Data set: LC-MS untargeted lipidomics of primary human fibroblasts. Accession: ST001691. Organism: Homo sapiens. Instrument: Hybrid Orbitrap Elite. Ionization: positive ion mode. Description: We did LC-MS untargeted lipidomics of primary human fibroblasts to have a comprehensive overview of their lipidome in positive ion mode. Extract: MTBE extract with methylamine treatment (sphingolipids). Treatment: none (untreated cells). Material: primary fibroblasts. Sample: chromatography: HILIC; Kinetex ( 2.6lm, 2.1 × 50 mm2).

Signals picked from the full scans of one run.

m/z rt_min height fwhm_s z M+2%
236.165 2.08 8.8e3 7 - -
399.068 2.08 7.4e3 17 - -
357.264 2.08 6.9e3 6 - -
294.279 2.08 6.3e3 6 - -
337.249 2.08 5.9e3 23 - -
862.786 2.08 5.6e3 19 - -
255.207 2.09 2.1e4 6 - -
261.181 2.09 1.8e4 5 - -
437.410 2.09 1.3e4 12 - -
590.426 2.09 9.5e3 5 - -
297.217 2.09 5.9e3 7 - -
338.280 2.10 1.6e4 13 - -
640.615 2.10 9.8e3 13 - -
822.755 2.10 6.8e3 63 - -
317.243 2.10 6.1e3 7 - -
560.379 2.10 5.8e3 10 - -
490.337 2.10 5.4e3 8 - -
284.295 2.10 5.3e3 8 - -
413.362 2.10 5.1e3 25 - -
515.377 2.10 4.8e3 5 - -
370.295 2.10 4.2e3 4 - -
501.361 2.10 4.0e3 7 - -
254.196 2.12 2.0e4 5 - -
212.149 2.12 1.6e4 5 - -
227.175 2.12 1.5e4 7 - -
382.441 2.12 9.7e3 9 - -
456.332 2.12 9.1e3 39 - -
332.331 2.12 6.9e3 47 - -
289.212 2.12 6.7e3 7 - -
326.254 2.12 5.8e3 26 - -
320.270 2.12 5.4e3 7 - -
350.326 2.12 5.0e3 19 - -
820.739 2.12 4.2e3 5 - -
385.342 2.13 1.8e4 8 1 -
832.241 2.13 1.3e4 15 - -
205.086 2.13 8.0e3 17 - -
372.066 2.13 7.3e3 44 - -
252.997 2.13 6.7e3 6 - -
356.191 2.13 6.2e3 9 - -
290.269 2.13 5.8e3 16 - -
836.771 2.13 5.4e3 16 - -
343.270 2.13 5.3e3 7 - -
384.295 2.13 4.4e3 5 - -
428.337 2.14 1.8e4 72 - -
682.488 2.14 8.5e3 15 - -
850.786 2.14 7.9e3 30 - -
442.316 2.14 6.5e3 16 - -
276.269 2.14 6.2e3 19 - -
213.123 2.14 5.4e3 9 - -
834.755 2.14 4.7e3 6 - -
318.279 2.16 9.0e3 15 - -
240.196 2.16 8.8e3 4 - -
360.274 2.16 7.1e3 26 - -
810.755 2.16 6.6e3 17 - -
476.321 2.16 6.0e3 28 - -
443.356 2.16 5.8e3 27 - -
1146.329 2.16 5.4e3 41 - -
502.337 2.16 5.0e3 8 - -
388.254 2.16 4.2e3 6 - -
388.269 2.17 9.7e3 9 - -
244.191 2.17 6.9e3 12 - -
240.207 2.19 2.4e4 6 - -
256.202 2.19 1.6e4 7 - -
972.792 2.19 8.2e3 4 - -
480.379 2.19 7.0e3 16 - -
600.447 2.19 6.7e3 27 - -
346.259 2.19 6.5e3 8 - -
277.216 2.19 6.3e3 3 - -
383.279 2.19 6.2e3 7 - -
512.431 2.19 5.1e3 7 - -
438.413 2.19 5.0e3 7 - -
251.175 2.19 4.0e3 9 - -
537.535 2.20 1.7e4 58 - -
542.368 2.20 1.1e4 12 - -
277.201 2.20 8.4e3 26 - -
838.786 2.20 7.4e3 7 - -
473.366 2.20 5.7e3 12 - -
322.259 2.20 5.2e3 18 - -
386.326 2.21 1.8e4 28 - -
554.405 2.21 9.6e3 32 - -
427.378 2.21 9.4e3 88 - -
876.802 2.21 7.4e3 15 - -
528.353 2.21 6.9e3 11 - -
544.420 2.21 6.6e3 35 - -
408.368 2.21 6.4e3 11 - -
341.299 2.21 6.0e3 8 - -
261.181 2.21 5.7e3 7 - -
383.327 2.21 5.4e3 23 - -
423.394 2.21 5.4e3 7 - -
413.290 2.21 4.9e3 12 - -
221.154 2.21 3.6e3 7 - -
231.170 2.23 1.8e4 4 - -
217.107 2.23 1.1e4 13 - -
257.186 2.23 9.3e3 7 - -
239.175 2.23 9.1e3 9 - -
327.253 2.23 8.0e3 9 - -
332.139 2.23 6.6e3 6 - -
459.351 2.23 6.5e3 7 - -
401.374 2.23 4.4e3 6 - -
224.165 2.24 1.1e4 6 - -
269.211 2.24 6.0e3 11 - -
654.457 2.24 4.9e3 17 - -
415.361 2.24 4.8e3 11 - -
292.227 2.24 4.3e3 7 - -
345.134 2.25 2.2e4 13 - -
231.067 2.25 1.2e4 9 - -
295.227 2.25 9.5e3 11 - -
463.316 2.25 9.1e3 35 - -
313.127 2.25 8.1e3 11 - -
833.241 2.25 7.4e3 16 - -
516.353 2.25 7.3e3 19 - -
538.162 2.25 6.8e3 23 - -
668.646 2.25 5.6e3 8 - -
448.290 2.25 5.0e3 7 - -
369.125 2.25 4.6e3 8 - -
542.426 2.27 2.4e4 7 1 -
444.368 2.27 1.4e4 30 - -
217.107 2.27 1.2e4 4 - -
722.510 2.27 1.2e4 25 - -
516.389 2.27 8.6e3 13 - -
538.538 2.27 7.2e3 56 - -
214.180 2.27 4.4e3 9 - -
253.180 2.27 4.3e3 10 - -
614.463 2.27 4.3e3 8 - -
340.284 2.28 1.1e4 12 - -
432.295 2.28 6.4e3 7 - -
355.284 2.28 6.0e3 11 - -
823.758 2.28 5.0e3 14 - -
610.184 2.30 1.6e4 65 - -
206.242 2.30 1.4e4 12 - -
247.165 2.30 1.4e4 6 - -
363.293 2.30 1.1e4 70 - -
360.362 2.30 7.6e3 26 - -
586.431 2.30 6.9e3 29 - -
368.243 2.30 6.3e3 5 - -
760.219 2.30 6.1e3 10 - -
228.232 2.30 5.7e3 10 - -
252.997 2.30 5.7e3 6 - -
662.608 2.30 4.7e3 11 - -
626.462 2.31 8.9e3 52 - -
312.238 2.31 6.6e3 15 - -
389.345 2.31 6.5e3 22 - -
341.269 2.31 6.2e3 9 - -
223.217 2.31 5.2e3 12 - -
384.311 2.31 4.7e3 4 - -
431.384 2.31 4.2e3 8 - -
331.170 2.31 3.4e3 7 - -
713.369 2.32 1.8e4 5 1 -
399.068 2.32 8.3e3 8 - -
544.384 2.32 8.1e3 63 - -
399.322 2.32 8.0e3 19 - -
393.291 2.32 6.5e3 20 - -
417.377 2.32 6.0e3 18 - -
397.295 2.32 4.5e3 9 - -
737.546 2.34 1.9e4 95 - -
714.389 2.34 1.2e4 6 - -
746.502 2.34 6.6e3 2 - -
1309.626 2.34 6.4e3 3 - -
328.285 2.34 4.5e3 8 - -
453.785 2.35 1.5e4 11 - -
634.452 2.35 7.1e3 12 - -
261.149 2.35 5.5e3 8 - -
257.303 2.35 5.3e3 13 - -
267.196 2.35 5.2e3 8 - -
458.420 2.36 1.1e4 25 - -
626.426 2.36 7.2e3 23 - -
356.191 2.36 6.6e3 11 - -
363.253 2.36 6.3e3 7 - -
512.431 2.36 4.9e3 8 - -
373.306 2.36 4.7e3 7 - -
498.342 2.36 3.9e3 10 - -
392.373 2.36 3.5e3 7 - -
374.290 2.38 1.0e4 24 - -
264.085 2.38 8.4e3 11 - -
640.478 2.38 6.7e3 15 - -
568.457 2.38 6.3e3 34 - -
796.739 2.38 5.7e3 9 - -
385.295 2.38 4.9e3 6 - -
316.212 2.38 4.9e3 7 - -
312.265 2.38 4.5e3 4 - -
458.347 2.39 1.9e4 36 - -
226.191 2.39 1.6e4 7 - -
335.279 2.39 7.1e3 15 - -
448.290 2.39 6.0e3 12 - -
299.314 2.39 5.8e3 22 - -
223.169 2.39 5.6e3 19 - -
292.227 2.39 5.5e3 6 - -
502.337 2.39 5.5e3 8 - -
907.261 2.39 4.9e3 6 - -
310.310 2.39 4.2e3 8 - -
296.207 2.39 4.0e3 5 - -
315.239 2.41 1.5e4 8 - -
526.373 2.41 8.1e3 17 - -
848.770 2.41 6.7e3 19 - -
268.264 2.41 5.8e3 7 - -
488.394 2.41 5.6e3 9 - -
297.242 2.41 5.0e3 10 - -
256.264 2.41 4.6e3 13 - -
244.206 2.42 2.0e4 8 - -
400.342 2.42 1.8e4 74 - -
570.436 2.42 1.1e4 48 - -
289.212 2.42 8.8e3 7 - -
471.387 2.42 8.6e3 17 - -
759.222 2.42 8.3e3 33 - -
291.192 2.42 5.6e3 10 - -
283.283 2.42 5.0e3 8 - -
558.436 2.42 4.7e3 6 - -
904.832 2.42 4.6e3 8 - -
276.269 2.42 4.6e3 7 - -
442.352 2.43 2.0e4 57 - -
556.420 2.43 1.4e4 13 - -
416.337 2.43 1.4e4 31 - -
243.170 2.43 1.4e4 7 - -
430.389 2.43 1.2e4 15 - -
356.299 2.43 8.9e3 11 - -
397.342 2.43 8.3e3 9 - -
308.280 2.43 5.9e3 5 - -
244.191 2.43 5.8e3 13 - -
566.570 2.43 5.0e3 19 - -
628.499 2.45 2.3e4 18 1 -
824.770 2.45 9.1e3 28 - -
852.802 2.45 7.9e3 24 - -
535.838 2.45 7.1e3 21 - -
980.279 2.45 7.0e3 14 - -
526.446 2.45 6.8e3 10 - -
252.997 2.45 6.1e3 7 - -
630.421 2.45 6.1e3 7 - -
546.364 2.45 5.7e3 7 - -
332.139 2.45 4.9e3 12 - -
362.254 2.45 4.0e3 7 - -
486.342 2.46 1.0e4 48 - -
611.184 2.46 8.2e3 27 - -
452.429 2.46 8.1e3 12 - -
344.279 2.46 6.8e3 21 - -
205.086 2.46 6.2e3 6 - -
207.159 2.46 5.5e3 12 - -
723.531 2.46 4.6e3 14 - -
316.285 2.46 4.6e3 5 - -
678.255 2.46 4.1e3 7 - -
500.358 2.47 1.4e4 40 - -
554.441 2.47 9.4e3 21 - -
710.519 2.47 7.8e3 10 - -
309.242 2.47 7.5e3 26 - -
368.243 2.47 7.0e3 7 - -
457.371 2.47 6.9e3 55 - -
810.755 2.47 6.2e3 7 - -
445.408 2.47 5.6e3 7 - -
343.248 2.47 5.4e3 8 - -
1146.328 2.47 5.0e3 14 - -
837.774 2.47 4.8e3 8 - -
269.211 2.47 4.3e3 6 - -
447.347 2.49 1.5e4 36 - -
472.399 2.49 7.3e3 25 - -
279.232 2.49 7.3e3 7 - -
640.442 2.49 7.0e3 25 - -
314.233 2.49 6.7e3 5 - -
234.134 2.49 6.5e3 6 - -
299.258 2.49 6.4e3 11 - -
456.405 2.49 5.3e3 14 - -
557.424 2.49 5.0e3 17 - -
355.284 2.49 3.9e3 10 - -
613.556 2.49 3.7e3 7 - -
536.165 2.50 2.3e4 107 - -
465.376 2.50 1.6e4 64 - -
512.394 2.50 1.3e4 40 - -
210.149 2.50 1.3e4 7 - -
485.811 2.50 1.1e4 13 - -
610.624 2.50 1.0e4 46 - -
303.239 2.50 9.1e3 7 - -
264.085 2.50 7.9e3 5 - -
431.319 2.50 6.4e3 6 - -
332.291 2.50 6.2e3 6 - -
385.295 2.50 5.8e3 9 - -
261.149 2.50 5.7e3 8 - -
296.233 2.51 1.6e4 5 - -
637.596 2.51 8.0e3 30 - -
460.327 2.51 6.2e3 13 - -
450.321 2.51 5.3e3 20 - -
301.223 2.53 1.9e4 4 - -
273.167 2.53 1.4e4 7 - -
722.510 2.53 1.4e4 13 - -
598.431 2.53 1.1e4 76 - -
250.217 2.53 7.9e3 12 - -
527.413 2.53 7.2e3 9 - -
253.191 2.53 5.8e3 12 - -
560.379 2.53 5.7e3 5 - -
313.127 2.53 5.5e3 6 - -
838.786 2.53 5.4e3 6 - -
528.353 2.53 3.9e3 7 - -
241.191 2.54 8.7e3 7 - -
219.174 2.54 8.1e3 7 - -
373.350 2.54 7.6e3 16 - -
654.458 2.54 6.4e3 8 - -
513.398 2.54 5.5e3 14 - -
429.405 2.54 5.5e3 6 - -
652.478 2.54 4.7e3 7 - -
584.438 2.54 4.3e3 7 - -
586.452 2.56 1.9e4 6 1 -
317.243 2.56 1.5e4 7 - -
444.368 2.56 1.2e4 24 - -
298.249 2.56 1.2e4 5 - -
259.202 2.56 8.6e3 7 - -
572.415 2.56 8.0e3 49 - -
907.259 2.56 7.4e3 7 - -
233.071 2.56 6.6e3 17 - -
656.473 2.56 6.0e3 33 - -
820.739 2.56 5.9e3 16 - -
411.394 2.56 5.5e3 8 - -
500.430 2.56 5.1e3 3 - -
640.478 2.56 4.9e3 5 - -
556.384 2.57 9.0e3 53 - -
554.405 2.57 7.9e3 13 1 -
516.353 2.57 7.8e3 12 - -
612.181 2.57 6.9e3 8 - -
369.125 2.57 6.8e3 7 - -
478.352 2.57 4.5e3 7 - -
422.290 2.58 1.2e4 55 - -
493.408 2.58 1.1e4 6 - -
330.264 2.58 8.6e3 50 - -
291.243 2.58 8.4e3 23 - -
453.785 2.58 8.3e3 30 - -
499.382 2.58 8.0e3 8 - -
662.608 2.58 7.6e3 60 - -
682.488 2.58 7.4e3 12 - -
328.285 2.58 6.6e3 10 - -
459.351 2.58 6.4e3 15 - -
353.280 2.58 5.7e3 7 - -
486.415 2.58 5.6e3 14 - -
257.303 2.58 5.5e3 22 - -
446.311 2.58 5.2e3 12 - -
670.452 2.58 5.0e3 7 - -
848.770 2.58 4.9e3 15 - -
862.786 2.58 4.8e3 12 - -
602.390 2.58 4.7e3 9 - -
411.310 2.58 3.9e3 6 - -
303.124 2.60 1.7e4 6 - -
430.316 2.60 1.7e4 12 - -
381.347 2.60 1.4e4 8 - -
442.389 2.60 1.0e4 31 - -
438.379 2.60 9.8e3 22 - -
458.311 2.60 6.3e3 34 - -
582.593 2.60 5.7e3 8 - -
668.473 2.60 5.0e3 18 - -
374.254 2.60 4.9e3 18 - -
667.643 2.61 2.3e4 21 - -
664.624 2.61 2.0e4 29 - -
526.410 2.61 1.2e4 6 - -
372.274 2.61 8.5e3 8 - -
543.408 2.61 7.8e3 12 - -
452.394 2.61 7.8e3 24 - -
642.458 2.61 7.5e3 74 - -
501.398 2.61 6.7e3 12 - -
389.269 2.61 5.5e3 16 - -
383.327 2.61 5.2e3 6 - -
372.066 2.61 4.9e3 13 - -
233.065 2.61 4.8e3 10 - -
796.739 2.61 4.6e3 6 - -
277.216 2.61 3.7e3 6 - -
231.067 2.62 1.6e4 5 - -
262.253 2.62 9.5e3 35 - -
356.191 2.62 6.2e3 16 - -
598.468 2.62 6.2e3 26 - -
339.160 2.62 5.9e3 7 - -
368.264 2.62 5.9e3 12 - -
614.462 2.62 5.4e3 16 - -
610.467 2.62 5.3e3 15 - -
283.098 2.64 1.2e4 8 - -
850.786 2.64 8.3e3 9 - -
472.327 2.64 7.7e3 34 - -
228.232 2.64 7.2e3 21 - -
368.243 2.64 6.9e3 8 - -
487.382 2.64 6.1e3 16 - -
558.436 2.64 5.9e3 12 - -
723.531 2.64 5.9e3 5 - -
358.331 2.64 5.6e3 6 - -
271.227 2.64 4.7e3 7 - -
636.592 2.65 1.9e4 57 - -
528.389 2.65 1.6e4 20 - -
311.129 2.65 1.4e4 12 - -
408.245 2.65 1.3e4 14 - -
449.337 2.65 1.2e4 20 - -
558.421 2.65 9.7e3 5 - -
307.311 2.65 8.5e3 3 - -
214.253 2.65 8.3e3 19 - -
678.478 2.65 8.0e3 7 - -
339.345 2.65 7.5e3 12 - -
442.316 2.65 6.8e3 24 - -
329.252 2.65 6.0e3 14 - -
313.127 2.65 5.3e3 3 - -
354.249 2.65 4.8e3 5 - -
282.218 2.67 1.4e4 7 - -
614.426 2.67 6.9e3 13 - -
457.436 2.67 6.3e3 15 - -
344.316 2.67 5.4e3 5 - -
295.211 2.67 4.6e3 11 - -
542.441 2.68 7.8e3 23 - -
460.363 2.68 5.8e3 32 - -
498.379 2.69 1.3e4 66 - -
206.243 2.69 1.2e4 16 - -
330.008 2.69 1.0e4 114 - -
